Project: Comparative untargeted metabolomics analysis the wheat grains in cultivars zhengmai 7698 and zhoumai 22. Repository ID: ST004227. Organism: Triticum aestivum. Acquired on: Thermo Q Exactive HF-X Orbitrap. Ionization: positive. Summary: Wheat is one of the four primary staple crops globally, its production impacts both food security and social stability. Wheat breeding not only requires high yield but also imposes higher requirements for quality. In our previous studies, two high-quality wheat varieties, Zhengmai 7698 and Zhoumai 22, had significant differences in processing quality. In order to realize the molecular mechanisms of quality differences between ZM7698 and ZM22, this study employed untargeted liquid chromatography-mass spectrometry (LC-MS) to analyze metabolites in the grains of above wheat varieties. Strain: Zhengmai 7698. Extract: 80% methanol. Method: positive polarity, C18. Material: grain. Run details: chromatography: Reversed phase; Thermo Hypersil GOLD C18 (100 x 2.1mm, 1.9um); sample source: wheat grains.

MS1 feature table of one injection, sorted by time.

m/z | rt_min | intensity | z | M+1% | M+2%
442.8919 | 9.92 | 1.4e7 | - | - | -
305.6815 | 9.92 | 9.9e6 | - | - | -
530.2556 | 9.92 | 7.2e6 | - | - | -
449.2668 | 9.92 | 6.9e6 | - | - | -
305.3645 | 9.92 | 6.3e6 | - | - | -
305.1680 | 9.92 | 5.6e6 | - | - | -
192.1832 | 9.92 | 4.5e6 | - | - | -
122.1048 | 9.93 | 4.7e6 | - | - | -
502.3291 | 9.93 | 3.8e6 | - | - | -
282.3607 | 9.94 | 1.6e7 | - | - | -
283.2585 | 9.94 | 1.2e7 | - | - | -
305.2376 | 9.94 | 1.1e7 | - | - | -
282.5247 | 9.94 | 1.1e7 | - | - | -
304.5358 | 9.94 | 9.9e6 | - | - | -
563.4841 | 9.94 | 9.9e6 | - | - | -
303.9820 | 9.94 | 9.4e6 | - | - | -
362.9266 | 9.94 | 7.1e6 | - | - | -
754.5381 | 9.94 | 6.0e6 | - | - | -
143.1262 | 9.94 | 4.4e6 | - | - | -
304.1941 | 9.94 | 2.0e7 | - | - | -
382.2043 | 9.94 | 1.7e7 | - | - | -
116.9862 | 9.94 | 1.7e7 | - | - | -
282.3560 | 9.94 | 1.4e7 | - | - | -
282.0300 | 9.94 | 1.2e7 | - | - | -
434.2194 | 9.94 | 1.1e7 | - | - | -
302.2551 | 9.94 | 4.7e6 | - | - | -
265.2460 | 9.95 | 1.3e7 | - | - | -
352.2524 | 9.95 | 1.2e7 | - | - | -
440.2361 | 9.95 | 5.2e6 | - | - | -
437.1934 | 9.95 | 5.2e6 | - | - | -
305.3102 | 9.95 | 4.3e6 | - | - | -
281.2673 | 9.95 | 4.3e6 | - | - | -
331.2613 | 9.95 | 4.2e6 | - | - | -
461.2032 | 9.95 | 3.5e6 | - | - | -
382.2801 | 9.96 | 6.9e6 | - | - | -
453.3554 | 9.96 | 6.4e6 | - | - | -
321.2387 | 9.96 | 6.3e6 | - | - | -
304.1997 | 9.96 | 2.4e7 | - | - | -
114.0917 | 9.96 | 2.2e7 | - | - | -
304.3342 | 9.96 | 1.8e7 | - | - | -
283.3062 | 9.96 | 1.4e7 | - | - | -
305.2909 | 9.96 | 1.3e7 | - | - | -
283.2536 | 9.96 | 8.6e6 | - | - | -
305.3030 | 9.96 | 5.7e6 | - | - | -
545.3408 | 9.96 | 4.5e6 | - | - | -
373.2519 | 9.97 | 1.0e7 | - | - | -
282.1864 | 9.97 | 1.6e7 | - | - | -
304.1570 | 9.97 | 1.6e7 | - | - | -
501.3764 | 9.97 | 6.4e6 | - | - | -
795.6155 | 9.97 | 4.1e6 | - | - | -
584.4899 | 9.98 | 5.1e6 | - | - | -
221.6428 | 9.99 | 1.4e7 | - | - | -
881.7392 | 9.99 | 7.3e6 | - | - | -
116.9862 | 10.00 | 2.3e7 | - | - | -
606.4832 | 10.00 | 2.0e7 | 1 | 38 | -
616.4388 | 10.00 | 8.9e6 | - | - | -
519.3254 | 10.00 | 5.1e6 | - | - | -
300.9608 | 10.00 | 4.2e6 | - | - | -
575.4649 | 10.00 | 3.8e6 | - | - | -
411.3626 | 10.00 | 3.7e6 | - | - | -
379.3360 | 10.01 | 2.8e7 | 1 | 29 | -
337.2053 | 10.01 | 1.1e7 | - | - | -
263.2373 | 10.01 | 8.6e6 | - | - | -
457.3500 | 10.01 | 4.3e6 | - | - | -
668.4543 | 10.01 | 3.8e6 | - | - | -
689.4038 | 10.01 | 3.6e6 | - | - | -
281.2477 | 10.01 | 3.4e6 | - | - | -
335.1670 | 10.02 | 2.1e7 | 1 | 22 | 24
693.3251 | 10.02 | 1.2e7 | 1 | 46 | -
621.4165 | 10.02 | 1.2e7 | 1 | 54 | -
929.6559 | 10.02 | 9.1e6 | 1 | 69 | 25
542.3225 | 10.02 | 5.9e6 | - | - | -
413.3239 | 10.02 | 5.6e6 | - | - | -
243.1106 | 10.02 | 5.3e6 | - | - | -
579.3870 | 10.02 | 4.8e6 | - | - | -
923.6386 | 10.02 | 3.6e6 | - | - | -
1065.6317 | 10.02 | 3.5e6 | - | - | -
531.3863 | 10.02 | 3.4e6 | - | - | -
695.4214 | 10.03 | 2.1e7 | 1 | 50 | -
605.4526 | 10.03 | 7.2e6 | - | - | -
1106.7737 | 10.03 | 6.8e6 | 1 | 71 | -
227.1158 | 10.03 | 6.5e6 | - | - | -
529.1739 | 10.03 | 5.2e6 | - | - | -
367.2697 | 10.03 | 4.7e6 | 1 | 36 | -
341.1855 | 10.03 | 4.2e6 | - | - | -
413.3413 | 10.03 | 3.8e6 | - | - | -
657.5052 | 10.03 | 3.7e6 | - | - | -
817.5436 | 10.03 | 3.6e6 | - | - | -
465.2979 | 10.04 | 2.5e7 | 1 | 29 | -
531.2612 | 10.04 | 2.3e7 | 1 | 31 | -
303.2299 | 10.04 | 1.9e7 | - | - | -
335.2432 | 10.04 | 1.8e7 | 1 | 31 | -
679.4758 | 10.04 | 1.2e7 | 1 | 39 | -
304.3557 | 10.04 | 1.1e7 | - | - | -
221.1286 | 10.04 | 8.4e6 | - | - | -
455.1694 | 10.04 | 6.3e6 | - | - | -
487.2976 | 10.04 | 4.7e6 | - | - | -
838.6377 | 10.04 | 4.5e6 | - | - | -
391.3185 | 10.04 | 4.5e6 | - | - | -
822.5635 | 10.04 | 4.0e6 | - | - | -
509.2793 | 10.04 | 2.6e7 | 1 | 34 | -
437.3602 | 10.04 | 1.9e7 | 1 | 33 | -
304.2163 | 10.04 | 1.8e7 | 1 | 20 | -
387.1818 | 10.04 | 1.4e7 | - | - | -
339.2898 | 10.04 | 1.1e7 | 1 | 22 | -
383.3674 | 10.04 | 1.0e7 | - | - | -
282.2393 | 10.04 | 9.6e6 | - | - | -
282.3236 | 10.04 | 4.2e6 | - | - | -
441.2527 | 10.04 | 4.1e6 | - | - | -
217.0474 | 10.04 | 3.6e6 | - | - | -
302.2457 | 10.05 | 2.8e7 | - | - | -
409.2713 | 10.05 | 1.0e7 | 1 | 29 | -
278.2457 | 10.05 | 9.1e6 | - | - | -
435.3235 | 10.05 | 8.2e6 | 1 | 41 | -
357.3000 | 10.05 | 7.8e6 | - | - | -
429.2977 | 10.05 | 7.2e6 | 1 | 35 | -
523.1569 | 10.05 | 6.6e6 | - | - | -
447.2693 | 10.05 | 3.9e6 | - | - | -
551.5510 | 10.06 | 7.1e6 | 1 | 34 | -
597.1613 | 10.06 | 6.0e6 | - | - | -
665.1493 | 10.06 | 5.3e6 | - | - | -
479.3864 | 10.06 | 3.8e6 | - | - | -
433.3445 | 10.06 | 3.7e6 | - | - | -
199.0579 | 10.06 | 3.4e6 | - | - | -
388.3550 | 10.07 | 2.2e7 | 1 | 27 | -
573.5333 | 10.07 | 8.4e6 | 1 | 41 | -
366.3733 | 10.07 | 7.4e6 | 1 | 28 | -
710.5181 | 10.07 | 6.0e6 | 1 | 50 | -
410.7621 | 10.09 | 7.7e6 | 2 | 42 | -
303.2490 | 10.09 | 6.3e6 | - | - | -
445.2925 | 10.09 | 4.3e6 | - | - | -
510.3557 | 10.10 | 1.0e7 | 1 | 33 | -
532.3374 | 10.10 | 1.0e7 | 1 | 34 | -
451.3185 | 10.10 | 6.5e6 | 1 | 32 | -
465.3343 | 10.10 | 6.3e6 | 1 | 37 | -
401.3024 | 10.10 | 4.9e6 | - | - | -
411.7689 | 10.10 | 3.4e6 | - | - | -
133.0347 | 10.11 | 1.3e7 | - | - | -
587.4288 | 10.11 | 9.7e6 | 1 | 40 | -
570.3530 | 10.11 | 7.5e6 | 1 | 36 | -
779.5585 | 10.12 | 2.2e7 | - | - | -
872.5390 | 10.12 | 1.4e7 | 1 | 55 | -
408.3085 | 10.12 | 1.1e7 | 1 | 25 | -
227.1254 | 10.12 | 5.2e6 | - | - | -
185.0423 | 10.12 | 4.1e6 | - | - | -
266.1729 | 10.12 | 4.1e6 | - | - | -
800.5793 | 10.12 | 3.7e6 | - | - | -
250.1780 | 10.13 | 8.7e6 | - | - | -
548.3716 | 10.13 | 6.4e6 | 1 | 34 | -
671.4852 | 10.13 | 5.2e6 | 1 | 40 | -
471.2364 | 10.13 | 3.6e6 | - | - | -
134.9965 | 10.14 | 5.4e6 | - | - | -
601.4790 | 10.14 | 3.8e6 | 1 | 37 | -
1096.0456 | 10.15 | 7.4e6 | 1 | 66 | -
509.3451 | 10.15 | 7.3e6 | - | - | -
288.9220 | 10.16 | 1.9e7 | - | - | -
760.4868 | 10.16 | 7.9e6 | 1 | 40 | -
635.4652 | 10.16 | 7.3e6 | 1 | 46 | -
392.3133 | 10.16 | 4.9e6 | 1 | 28 | -
539.5423 | 10.16 | 4.6e6 | - | - | -
398.2647 | 10.16 | 4.2e6 | - | - | -
313.2116 | 10.16 | 3.6e6 | - | - | -
738.5042 | 10.17 | 1.1e7 | - | - | -
181.0385 | 10.18 | 7.7e6 | - | - | -
371.2945 | 10.18 | 7.3e6 | 1 | 23 | -
392.2470 | 10.18 | 6.2e6 | 1 | 27 | -
497.3235 | 10.18 | 3.6e6 | - | - | -
120.9795 | 10.18 | 3.6e6 | - | - | -
573.1471 | 10.19 | 8.3e6 | 1 | 58 | 31
445.2714 | 10.19 | 6.8e6 | 1 | 30 | -
385.2262 | 10.19 | 6.5e6 | - | - | -
424.8969 | 10.19 | 6.0e6 | - | - | -
135.0328 | 10.19 | 5.7e6 | - | - | -
543.3502 | 10.19 | 5.1e6 | - | - | -
356.9095 | 10.19 | 4.9e6 | - | - | -
273.2578 | 10.19 | 4.6e6 | - | - | -
281.2953 | 10.19 | 3.6e6 | - | - | -
346.2508 | 10.19 | 3.5e6 | - | - | -
103.0070 | 10.19 | 3.5e6 | - | - | -
141.0311 | 10.20 | 1.1e7 | - | - | -
739.5088 | 10.20 | 5.2e6 | - | - | -
1153.0286 | 10.20 | 4.6e6 | 1 | 46 | -
459.2482 | 10.20 | 4.6e6 | - | - | -
621.3012 | 10.20 | 4.5e6 | - | - | -
643.2832 | 10.20 | 4.0e6 | - | - | -
861.5119 | 10.21 | 8.6e6 | 1 | 53 | 21
397.3830 | 10.21 | 7.1e6 | 1 | 33 | -
667.4155 | 10.21 | 6.4e6 | 1 | 39 | -
409.2718 | 10.21 | 5.2e6 | - | - | -
615.4022 | 10.21 | 5.0e6 | 1 | 38 | -
330.2998 | 10.21 | 4.6e6 | - | - | -
330.2578 | 10.21 | 4.5e6 | - | - | -
559.5683 | 10.21 | 3.7e6 | - | - | -
787.5941 | 10.21 | 3.5e6 | - | - | -
1175.8679 | 10.22 | 7.2e6 | 1 | 71 | 30
601.3727 | 10.22 | 6.3e6 | 1 | 30 | -
351.2869 | 10.22 | 3.5e6 | - | - | -
463.3185 | 10.23 | 8.7e6 | 1 | 32 | -
151.0053 | 10.23 | 8.0e6 | - | - | -
1152.0251 | 10.23 | 6.5e6 | - | - | -
702.8640 | 10.23 | 5.4e6 | - | - | -
441.3356 | 10.23 | 4.5e6 | 1 | 40 | -
801.5483 | 10.24 | 1.9e7 | 1 | 47 | -
362.9263 | 10.24 | 1.4e7 | - | - | -
498.9015 | 10.24 | 1.0e7 | - | - | -
696.3898 | 10.24 | 5.4e6 | 1 | 43 | -
515.2628 | 10.24 | 3.9e6 | - | - | -
487.3597 | 10.24 | 3.5e6 | - | - | -
220.9347 | 10.25 | 9.9e6 | - | - | -
327.2893 | 10.25 | 4.5e6 | - | - | -
421.3286 | 10.26 | 6.6e6 | 1 | 30 | -
492.8840 | 10.26 | 3.8e6 | - | - | -
495.3655 | 10.27 | 1.4e7 | 1 | 30 | -
167.0228 | 10.27 | 4.8e6 | - | - | -
460.4517 | 10.27 | 4.0e6 | 1 | 37 | -
754.5394 | 10.28 | 5.0e6 | - | - | -
539.3498 | 10.28 | 4.7e6 | 1 | 43 | -
409.2925 | 10.28 | 3.9e6 | - | - | -
399.3080 | 10.28 | 3.8e6 | - | - | -
430.9139 | 10.29 | 1.9e7 | - | - | -
546.3525 | 10.29 | 9.5e6 | 1 | 31 | -
250.1779 | 10.29 | 7.9e6 | 1 | 17 | -
566.8884 | 10.29 | 7.7e6 | - | - | -
405.2977 | 10.29 | 6.5e6 | 1 | 23 | -
408.3083 | 10.29 | 6.2e6 | 1 | 33 | -
634.8758 | 10.29 | 5.9e6 | - | - | -
647.4872 | 10.29 | 5.6e6 | 1 | 47 | -
431.3130 | 10.29 | 4.7e6 | - | - | -
770.8504 | 10.29 | 3.8e6 | - | - | -
266.1727 | 10.29 | 3.7e6 | - | - | -
316.2340 | 10.30 | 4.1e6 | 2 | 35 | -
270.2792 | 10.31 | 1.5e7 | 1 | 20 | -
164.9846 | 10.31 | 1.4e7 | - | - | -
292.2612 | 10.31 | 1.3e7 | 1 | 23 | -
448.3267 | 10.31 | 1.0e7 | - | - | -
545.3423 | 10.31 | 9.3e6 | - | - | -
561.3756 | 10.31 | 7.3e6 | 1 | 34 | -
133.0026 | 10.31 | 5.1e6 | - | - | -
165.0609 | 10.31 | 3.4e6 | - | - | -
533.2853 | 10.32 | 8.3e6 | 1 | 28 | -
483.3680 | 10.32 | 5.8e6 | 1 | 38 | -
425.3413 | 10.33 | 1.3e7 | 1 | 32 | -
555.2666 | 10.33 | 7.8e6 | 1 | 29 | -
631.4690 | 10.34 | 2.4e7 | 1 | 42 | -
337.2737 | 10.34 | 2.1e7 | 1 | 23 | -
610.5407 | 10.34 | 2.0e7 | 1 | 43 | 9
379.3184 | 10.34 | 4.9e6 | - | - | -
667.4552 | 10.35 | 4.1e6 | - | - | -
685.4653 | 10.36 | 1.3e7 | 1 | 45 | -
503.3713 | 10.36 | 9.0e6 | 1 | 34 | -
745.4803 | 10.36 | 5.6e6 | - | - | -
421.3673 | 10.36 | 4.5e6 | - | - | -
559.2902 | 10.36 | 4.3e6 | - | - | -
423.3232 | 10.36 | 3.5e6 | - | - | -
345.2309 | 10.37 | 1.2e7 | 1 | 17 | -
677.4609 | 10.37 | 7.6e6 | 1 | 44 | -
593.5153 | 10.37 | 6.9e6 | 1 | 38 | -
641.4042 | 10.37 | 6.1e6 | 1 | 39 | -
363.1820 | 10.37 | 6.0e6 | - | - | -
669.4701 | 10.37 | 5.6e6 | 1 | 47 | -
535.3600 | 10.37 | 5.5e6 | 1 | 46 | -
687.4785 | 10.37 | 5.0e6 | 1 | 41 | -
933.7166 | 10.37 | 4.5e6 | 1 | 73 | -
1082.7742 | 10.37 | 4.2e6 | 1 | 90 | -
535.2574 | 10.37 | 4.0e6 | - | - | -
717.5278 | 10.37 | 3.9e6 | - | - | -
746.5656 | 10.37 | 3.6e6 | - | - | -
993.6276 | 10.37 | 3.4e6 | - | - | -
647.4209 | 10.38 | 2.4e7 | 1 | 38 | 8
683.4836 | 10.38 | 2.3e7 | 1 | 44 | -
375.2193 | 10.38 | 2.0e7 | 1 | 21 | 15
1208.0034 | 10.38 | 1.8e7 | 1 | 78 | 43
375.2959 | 10.38 | 1.7e7 | 1 | 28 | -
893.7184 | 10.38 | 1.5e7 | 1 | 57 | 19
551.4346 | 10.38 | 1.5e7 | 1 | 38 | -
663.4804 | 10.38 | 9.4e6 | - | - | -
503.4439 | 10.38 | 9.1e6 | - | - | -
789.5131 | 10.38 | 9.1e6 | 1 | 45 | -
389.3391 | 10.38 | 8.9e6 | - | - | -
295.1947 | 10.38 | 8.2e6 | - | - | -
343.1930 | 10.38 | 7.8e6 | - | - | -
857.6562 | 10.38 | 7.4e6 | 1 | 52 | -
583.4605 | 10.38 | 7.0e6 | - | - | -
343.2695 | 10.38 | 6.3e6 | 1 | 27 | 29
951.6017 | 10.38 | 5.9e6 | 1 | 55 | -
949.7101 | 10.38 | 4.8e6 | - | - | -
403.3186 | 10.38 | 4.8e6 | - | - | -
361.2804 | 10.38 | 4.5e6 | - | - | -
783.3973 | 10.38 | 4.4e6 | 1 | 45 | -
709.3901 | 10.38 | 3.7e6 | - | - | -
599.5095 | 10.38 | 3.7e6 | - | - | -
603.3133 | 10.38 | 3.6e6 | - | - | -
925.6442 | 10.38 | 3.5e6 | 1 | 50 | -
913.5863 | 10.38 | 3.4e6 | - | - | -
661.4650 | 10.39 | 2.2e7 | 1 | 45 | -
395.2080 | 10.39 | 8.0e6 | 1 | 24 | -
591.4986 | 10.39 | 6.6e6 | - | - | -
573.4176 | 10.39 | 6.3e6 | 1 | 36 | -
715.4073 | 10.39 | 5.4e6 | 1 | 44 | -
365.3029 | 10.39 | 3.7e6 | - | - | -
259.2454 | 10.40 | 1.4e7 | - | - | -
659.4493 | 10.40 | 1.0e7 | 1 | 45 | -
215.1256 | 10.40 | 6.3e6 | - | - | -
279.2685 | 10.40 | 5.0e6 | - | - | -
443.3342 | 10.40 | 4.4e6 | - | - | -
373.2254 | 10.40 | 4.1e6 | - | - | -
619.5071 | 10.40 | 3.5e6 | - | - | -
539.3922 | 10.41 | 2.0e7 | 1 | 36 | -
301.1413 | 10.41 | 2.0e7 | - | - | -
449.3037 | 10.41 | 1.8e7 | 1 | 39 | -
615.4355 | 10.41 | 1.1e7 | 1 | 49 | 16
267.1568 | 10.41 | 4.9e6 | - | - | -
854.7277 | 10.41 | 4.1e6 | - | - | -
820.5475 | 10.41 | 3.9e6 | 1 | 51 | -
507.3656 | 10.42 | 1.3e7 | 1 | 27 | -
425.3776 | 10.42 | 1.1e7 | 1 | 31 | -
562.1644 | 10.42 | 1.0e7 | 1 | 19 | -
434.4073 | 10.42 | 8.6e6 | 1 | 20 | -
431.1693 | 10.42 | 8.3e6 | - | - | -
505.1742 | 10.42 | 6.4e6 | 1 | 26 | -
349.2716 | 10.42 | 6.3e6 | - | - | -
433.3079 | 10.42 | 5.9e6 | 1 | 29 | -
407.3675 | 10.42 | 5.3e6 | 1 | 29 | -
495.3090 | 10.42 | 4.3e6 | - | - | -
851.3821 | 10.42 | 3.7e6 | 1 | 44 | -
347.2946 | 10.43 | 8.8e6 | - | - | -
573.1629 | 10.43 | 6.5e6 | - | - | -
409.3464 | 10.43 | 7.7e6 | 1 | 35 | -
641.1493 | 10.43 | 7.0e6 | - | - | -
499.1568 | 10.43 | 7.0e6 | 1 | 21 | -
463.3188 | 10.43 | 6.0e6 | 1 | 45 | -
481.3304 | 10.43 | 6.0e6 | 1 | 34 | -
421.3077 | 10.43 | 4.2e6 | - | - | -
781.5985 | 10.43 | 3.6e6 | - | - | -
377.3034 | 10.43 | 3.6e6 | - | - | -
463.2609 | 10.44 | 1.5e7 | 1 | 28 | -
481.3658 | 10.44 | 1.1e7 | 1 | 30 | -
467.3499 | 10.44 | 1.1e7 | 1 | 41 | -
721.3568 | 10.44 | 7.3e6 | 1 | 58 | -
335.2922 | 10.44 | 5.1e6 | - | - | -
1039.7938 | 10.45 | 1.8e7 | 1 | 60 | 24
207.1018 | 10.45 | 1.2e7 | - | - | -
343.2265 | 10.45 | 8.5e6 | - | - | -
334.3107 | 10.45 | 5.0e6 | - | - | -
289.1801 | 10.45 | 4.5e6 | - | - | -
221.1175 | 10.45 | 4.4e6 | - | - | -
517.3283 | 10.45 | 3.7e6 | - | - | -
356.2925 | 10.46 | 2.0e7 | 1 | 24 | -
233.1176 | 10.46 | 1.0e7 | - | - | -
597.4345 | 10.46 | 3.6e6 | - | - | -
456.3373 | 10.46 | 3.5e6 | - | - | -
379.3183 | 10.47 | 2.4e7 | 1 | 21 | -
732.6264 | 10.47 | 1.9e7 | 1 | 47 | -
429.2977 | 10.47 | 1.2e7 | 1 | 30 | -
599.4646 | 10.47 | 7.4e6 | 1 | 41 | -
401.3005 | 10.47 | 5.7e6 | - | - | -
995.5911 | 10.47 | 3.9e6 | 1 | 62 | -
798.5635 | 10.48 | 6.5e6 | - | - | -
634.8762 | 10.48 | 6.3e6 | - | - | -
424.8970 | 10.48 | 5.4e6 | - | - | -
730.5745 | 10.48 | 4.1e6 | - | - | -
549.3771 | 10.48 | 4.1e6 | - | - | -
413.3012 | 10.48 | 3.6e6 | - | - | -
445.2717 | 10.49 | 2.0e7 | - | - | -
400.2738 | 10.49 | 1.8e7 | - | - | -
455.3340 | 10.49 | 1.4e7 | - | - | -
463.2818 | 10.49 | 1.3e7 | 1 | 45 | -
498.9019 | 10.49 | 1.1e7 | - | - | -
284.2105 | 10.49 | 9.4e6 | - | - | -
566.8885 | 10.49 | 8.9e6 | - | - | -
306.1818 | 10.49 | 8.2e6 | - | - | -
585.4488 | 10.49 | 5.3e6 | - | - | -
356.9099 | 10.49 | 4.9e6 | - | - | -
384.2965 | 10.49 | 3.8e6 | - | - | -
906.8257 | 10.49 | 3.8e6 | - | - | -
560.8720 | 10.49 | 3.5e6 | - | - | -
374.2642 | 10.50 | 2.6e7 | - | - | -
479.3131 | 10.50 | 2.4e7 | 1 | 41 | -
786.5020 | 10.50 | 1.3e7 | 1 | 48 | -
285.2830 | 10.50 | 6.3e6 | - | - | -
702.8639 | 10.50 | 5.9e6 | - | - | -
221.6507 | 10.50 | 5.8e6 | - | - | -
384.2192 | 10.50 | 5.5e6 | - | - | -
416.2461 | 10.50 | 5.4e6 | - | - | -
316.3214 | 10.50 | 4.4e6 | - | - | -
770.8514 | 10.50 | 4.2e6 | - | - | -
443.3519 | 10.51 | 2.3e7 | 1 | 31 | -
748.6211 | 10.51 | 7.6e6 | 1 | 63 | -
405.2765 | 10.51 | 6.7e6 | - | - | -
302.1447 | 10.51 | 4.4e6 | - | - | -
444.9117 | 10.51 | 3.8e6 | 2 | 69 | -
347.3038 | 10.51 | 3.7e6 | - | - | -
664.5847 | 10.52 | 1.4e7 | 1 | 44 | 13
651.5345 | 10.52 | 8.1e6 | 1 | 35 | -
322.2517 | 10.52 | 7.7e6 | 1 | 31 | -
446.2745 | 10.52 | 6.5e6 | - | - | -
301.0756 | 10.52 | 6.3e6 | - | - | -
416.3214 | 10.52 | 5.4e6 | - | - | -
838.8384 | 10.52 | 3.7e6 | - | - | -
569.5890 | 10.53 | 2.6e7 | 1 | 16 | -
